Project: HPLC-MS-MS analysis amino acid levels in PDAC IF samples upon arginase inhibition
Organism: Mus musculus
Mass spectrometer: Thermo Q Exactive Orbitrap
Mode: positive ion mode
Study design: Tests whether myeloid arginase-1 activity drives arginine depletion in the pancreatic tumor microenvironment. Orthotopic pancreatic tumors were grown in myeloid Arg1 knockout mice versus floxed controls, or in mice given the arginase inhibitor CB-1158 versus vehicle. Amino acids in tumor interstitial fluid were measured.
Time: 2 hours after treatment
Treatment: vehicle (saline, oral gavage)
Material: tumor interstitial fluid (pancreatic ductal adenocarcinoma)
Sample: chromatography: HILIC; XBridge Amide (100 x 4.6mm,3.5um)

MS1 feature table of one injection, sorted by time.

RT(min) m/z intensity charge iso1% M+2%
7.97 447.3457 1.6e5 - - -
7.97 115.0499 1.1e5 - - -
7.97 120.0686 9.2e4 - - -
7.97 249.0947 7.9e4 - - -
7.97 105.0670 6.6e4 - - -
7.99 261.1439 5.9e5 - - -
7.99 491.1136 5.1e5 - - -
7.99 104.1192 3.5e5 - - -
7.99 126.0306 3.3e5 - - -
7.99 497.1269 2.8e5 - - -
7.99 125.3654 1.5e5 - - -
8.02 116.0658 5.6e5 - - -
8.02 125.9827 2.3e5 - - -
8.02 116.0243 2.2e5 - - -
8.02 116.0613 1.3e5 - - -
8.02 326.9474 6.2e4 - - -
8.04 394.0942 1.7e5 - - -
8.04 274.0592 5.0e4 - - -
8.06 117.0676 5.3e5 - - -
8.06 176.0080 3.0e5 - - -
8.06 157.0969 2.8e5 - - -
8.06 160.0341 2.5e5 - - -
8.06 163.1106 2.2e5 - - -
8.06 140.1076 1.7e5 - - -
8.06 214.0382 1.5e5 - - -
8.06 182.0218 1.5e5 - - -
8.06 388.0805 1.4e5 - - -
8.06 166.0480 1.2e5 - - -
8.06 261.0785 1.1e5 - - -
8.06 451.9615 1.1e5 - - -
8.06 138.9380 1.1e5 - - -
8.06 237.1471 1.0e5 - - -
8.06 191.9819 9.6e4 - - -
8.06 104.0788 8.8e4 - - -
8.06 404.0546 8.3e4 - - -
8.06 104.1292 6.8e4 - - -
8.06 124.0585 4.5e4 - - -
8.09 121.0872 6.4e5 - - -
8.09 255.0647 1.6e5 - - -
8.09 84.0806 1.3e5 - - -
